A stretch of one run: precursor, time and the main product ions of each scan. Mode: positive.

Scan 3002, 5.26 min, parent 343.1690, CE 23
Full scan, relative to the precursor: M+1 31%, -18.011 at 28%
**TOP (> 70 %)** 202.0774
**MID (10–30 %)** 81.0155	149.1591

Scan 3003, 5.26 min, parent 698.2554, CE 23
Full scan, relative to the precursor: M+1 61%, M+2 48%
**TOP (> 70 %)** 202.0778
**HIGH (30–70 %)** 184.0735	221.0842	295.1039
**MID (10–30 %)** 118.8977	122.9692	147.1135	203.0814	239.0948	369.1205

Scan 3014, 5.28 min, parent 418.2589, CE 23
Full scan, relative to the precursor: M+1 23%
**TOP (> 70 %)** 202.0780
**MID (10–30 %)** 135.9579	222.9407	291.2646

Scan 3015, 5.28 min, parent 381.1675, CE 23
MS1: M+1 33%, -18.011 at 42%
**TOP (> 70 %)** 381.1671
**MID (10–30 %)** 202.0775
**LOW (≤ 10 %)** 55.9956	82.0940	121.9744	169.2097	172.2007	275.3394	301.2688	327.1086

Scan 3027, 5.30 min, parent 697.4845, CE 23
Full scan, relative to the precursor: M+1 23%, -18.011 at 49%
**TOP (> 70 %)** 184.0732	665.4560
**HIGH (30–70 %)** 202.0782
**MID (10–30 %)** 185.0770	251.8315	330.7731	499.4203	602.1879	695.2469
**LOW (≤ 10 %)** 93.9818

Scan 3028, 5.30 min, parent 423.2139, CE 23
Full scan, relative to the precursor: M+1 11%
**TOP (> 70 %)** 423.2142
**MID (10–30 %)** 202.0777
**LOW (≤ 10 %)** 66.8827	69.0772	89.0598	254.7705	264.9480	338.3104	405.2791	412.9533

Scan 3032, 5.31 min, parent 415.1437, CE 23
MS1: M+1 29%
**TOP (> 70 %)** 415.1439
**LOW (≤ 10 %)** 119.0853	170.1553	202.0779	317.2713	319.2144	344.9758

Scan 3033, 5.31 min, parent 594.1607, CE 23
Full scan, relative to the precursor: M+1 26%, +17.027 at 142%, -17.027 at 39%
**TOP (> 70 %)** 184.0734	202.0775	577.1327
**MID (10–30 %)** 98.1251	199.1261	221.1377	490.1218	526.2802

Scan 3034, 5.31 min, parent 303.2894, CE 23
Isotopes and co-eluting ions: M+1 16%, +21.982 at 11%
**TOP (> 70 %)** 202.0777
**HIGH (30–70 %)** 237.1341
**MID (10–30 %)** 72.0552	82.8992	126.0363	128.8823	203.0809	205.8867	234.0511	250.8326	274.9561

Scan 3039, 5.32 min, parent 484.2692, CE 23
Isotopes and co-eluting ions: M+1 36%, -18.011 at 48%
**TOP (> 70 %)** 202.0781
**HIGH (30–70 %)** 108.1326	428.2902

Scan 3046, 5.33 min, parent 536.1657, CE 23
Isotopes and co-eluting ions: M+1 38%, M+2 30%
**TOP (> 70 %)** 202.0775	299.0626
**HIGH (30–70 %)** 415.0369	503.1074
**MID (10–30 %)** 114.9131	120.0112	162.1296	202.1426	214.8442	281.0516	315.3594	460.9496

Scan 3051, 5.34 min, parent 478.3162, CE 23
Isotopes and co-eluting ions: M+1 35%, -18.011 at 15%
**TOP (> 70 %)** 202.0777
**MID (10–30 %)** 81.0409	84.0349	189.2230	201.0373	363.8658

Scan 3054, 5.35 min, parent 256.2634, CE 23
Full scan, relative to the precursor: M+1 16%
**TOP (> 70 %)** 256.2633

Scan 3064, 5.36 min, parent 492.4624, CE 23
**TOP (> 70 %)** 202.0777
**MID (10–30 %)** 60.9379	292.1623

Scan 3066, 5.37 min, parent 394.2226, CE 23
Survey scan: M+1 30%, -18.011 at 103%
**TOP (> 70 %)** 202.0777
**HIGH (30–70 %)** 116.1026	221.2042
**MID (10–30 %)** 69.9937	97.0267	168.9232	187.9109	286.7985

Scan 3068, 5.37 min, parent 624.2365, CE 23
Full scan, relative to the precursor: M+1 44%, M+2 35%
**TOP (> 70 %)** 202.0776
**HIGH (30–70 %)** 184.0736
**MID (10–30 %)** 69.0114	81.0872	111.8906	203.8203	340.8866	400.3365	531.9840	605.5081

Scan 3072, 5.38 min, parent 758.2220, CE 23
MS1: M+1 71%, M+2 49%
**TOP (> 70 %)** 299.0616
**HIGH (30–70 %)** 355.0698	359.0278	415.0363	429.0887	503.1071
**MID (10–30 %)** 167.0559	184.0733	202.0780	221.0846	239.0951	281.0509
**LOW (≤ 10 %)** 121.8680	126.0940	149.0449	225.0433	295.1035	331.1429	341.0186	589.8457	699.4288	709.4183	758.2234

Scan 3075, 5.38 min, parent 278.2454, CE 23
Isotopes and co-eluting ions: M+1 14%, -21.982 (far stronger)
**TOP (> 70 %)** 278.2453
**MID (10–30 %)** 202.0777
**LOW (≤ 10 %)** 51.9837	55.0150	70.9329	172.1172	175.9693	203.0836

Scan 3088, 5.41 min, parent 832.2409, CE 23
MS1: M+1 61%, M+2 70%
**TOP (> 70 %)** 355.0701
**HIGH (30–70 %)** 184.0733
**MID (10–30 %)** 202.0780	239.0948	281.0512	299.0616	359.0278	415.0376	429.0898	814.5605
**LOW (≤ 10 %)** 100.0214	162.9201	221.0844	400.0139	503.1039	533.2479	624.2703	678.1055

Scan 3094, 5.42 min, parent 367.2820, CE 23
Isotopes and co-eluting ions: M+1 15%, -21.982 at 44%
**TOP (> 70 %)** 367.2820
**LOW (≤ 10 %)** 54.9037	89.1261	146.9777	202.0778	281.8029	360.1693

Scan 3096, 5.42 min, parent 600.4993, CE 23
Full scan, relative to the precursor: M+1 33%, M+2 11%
**TOP (> 70 %)** 202.0777
**MID (10–30 %)** 63.8853	73.9179	74.0735	117.9798	164.9122	166.1310	257.1497	437.3218

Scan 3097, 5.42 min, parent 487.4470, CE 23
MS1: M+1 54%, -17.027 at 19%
**TOP (> 70 %)** 202.0774
**HIGH (30–70 %)** 445.2693
**MID (10–30 %)** 55.8973	73.1048	96.1210	169.8030	203.0851	218.0680	342.0008

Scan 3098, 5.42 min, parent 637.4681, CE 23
**TOP (> 70 %)** 184.0736
**HIGH (30–70 %)** 133.0864	202.0779
**MID (10–30 %)** 177.1121	185.0766	290.0670

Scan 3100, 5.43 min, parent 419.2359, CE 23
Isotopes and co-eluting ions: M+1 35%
**TOP (> 70 %)** 202.0776
**HIGH (30–70 %)** 108.0279	114.0798	116.9546	182.1343	363.1716

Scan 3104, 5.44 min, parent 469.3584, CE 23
**TOP (> 70 %)** 469.3585
**LOW (≤ 10 %)** 202.0776	238.8870	270.9153	320.6668	335.1535	427.9597

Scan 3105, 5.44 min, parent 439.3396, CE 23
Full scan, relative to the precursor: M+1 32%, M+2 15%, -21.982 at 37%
**TOP (> 70 %)** 439.3414
**LOW (≤ 10 %)** 74.0326	104.0084	202.0779	330.0306	353.2484	383.2584

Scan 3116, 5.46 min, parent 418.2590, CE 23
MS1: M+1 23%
**TOP (> 70 %)** 202.0779
**MID (10–30 %)** 77.0401	82.8744	83.1016	196.2185	387.4591

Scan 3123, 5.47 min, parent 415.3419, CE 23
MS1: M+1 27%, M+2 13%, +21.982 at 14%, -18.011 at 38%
**TOP (> 70 %)** 57.0334	75.0440	131.0702	415.3442
**HIGH (30–70 %)** 71.0855	95.0856	202.0778	267.2680
**MID (10–30 %)** 57.0699	81.0699	83.0857	85.1014	97.1012	109.1011	111.1170	119.0853	123.1169	165.0195	188.1184	271.2053	341.3059	344.9761	401.1796
**LOW (≤ 10 %)** 72.0467	137.1324

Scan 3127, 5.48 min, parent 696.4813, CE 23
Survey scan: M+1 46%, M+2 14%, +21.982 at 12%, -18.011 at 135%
**TOP (> 70 %)** 184.0733	202.0773
**HIGH (30–70 %)** 664.4549
**MID (10–30 %)** 85.0084	168.8529	203.0816	247.2549	360.2014	400.8564	669.3594

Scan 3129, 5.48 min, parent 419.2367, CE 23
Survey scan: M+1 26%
**TOP (> 70 %)** 202.0781
**MID (10–30 %)** 50.0508	73.9623	80.0153	117.9219	177.0631	184.1402	301.8592	361.3250

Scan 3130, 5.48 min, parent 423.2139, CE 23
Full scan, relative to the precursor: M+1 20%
**TOP (> 70 %)** 423.2136
**MID (10–30 %)** 202.0781
**LOW (≤ 10 %)** 89.0494	128.1196	136.9698	140.8268	151.0114	157.1340	203.9478	306.3217	343.6630

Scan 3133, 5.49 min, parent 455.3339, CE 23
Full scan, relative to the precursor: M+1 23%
**TOP (> 70 %)** 202.0776
**MID (10–30 %)** 56.9274	95.8559	149.0163	196.0720	238.1459	242.0503

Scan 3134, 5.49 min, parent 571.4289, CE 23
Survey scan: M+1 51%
**TOP (> 70 %)** 133.0860	202.0780
**HIGH (30–70 %)** 177.1120	221.1391	371.2268
**MID (10–30 %)** 352.7072

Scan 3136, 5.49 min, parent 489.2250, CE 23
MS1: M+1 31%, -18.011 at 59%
**TOP (> 70 %)** 489.2251
**MID (10–30 %)** 202.0778
**LOW (≤ 10 %)** 65.9331	128.0971	154.0293	271.8847	377.1887	400.9842	418.9968	462.1729

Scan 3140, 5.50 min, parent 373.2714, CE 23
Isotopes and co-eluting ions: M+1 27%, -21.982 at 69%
**TOP (> 70 %)** 373.2714
**MID (10–30 %)** 312.2977
**LOW (≤ 10 %)** 62.0412	166.0064	181.0701	202.0778	311.2946	357.0687

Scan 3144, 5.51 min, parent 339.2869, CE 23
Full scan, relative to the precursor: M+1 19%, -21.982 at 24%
**TOP (> 70 %)** 339.2870
**LOW (≤ 10 %)** 202.0772

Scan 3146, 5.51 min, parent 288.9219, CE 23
**TOP (> 70 %)** 202.0779
**HIGH (30–70 %)** 220.9353
**MID (10–30 %)** 90.9769	202.9092	239.1129	256.2640

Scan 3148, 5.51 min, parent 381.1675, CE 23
**TOP (> 70 %)** 381.1672
**MID (10–30 %)** 202.0780
**LOW (≤ 10 %)** 78.9037	166.1678	203.0812	210.2350	260.8505	262.2693	299.0939	347.8690

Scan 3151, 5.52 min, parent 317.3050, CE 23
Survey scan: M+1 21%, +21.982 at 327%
**TOP (> 70 %)** 202.0774
**MID (10–30 %)** 203.0829	228.1531	290.0864

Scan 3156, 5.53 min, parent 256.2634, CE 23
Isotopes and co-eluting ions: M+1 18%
**TOP (> 70 %)** 256.2633

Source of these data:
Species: Homo sapiens
MS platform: Thermo Orbitrap Exploris 240
Study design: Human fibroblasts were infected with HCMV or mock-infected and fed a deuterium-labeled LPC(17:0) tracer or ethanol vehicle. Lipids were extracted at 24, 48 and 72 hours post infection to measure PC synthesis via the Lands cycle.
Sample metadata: treatment: HCMV infection (TB40/E-GFP); time: 24 hours post infection; material: cultured fibroblast cells; strain: HFF-hTERT fibroblasts; chromatography: Reversed phase; Phenomenex Kinetex C18 (100 x 2.1mm,2.6um)
Project: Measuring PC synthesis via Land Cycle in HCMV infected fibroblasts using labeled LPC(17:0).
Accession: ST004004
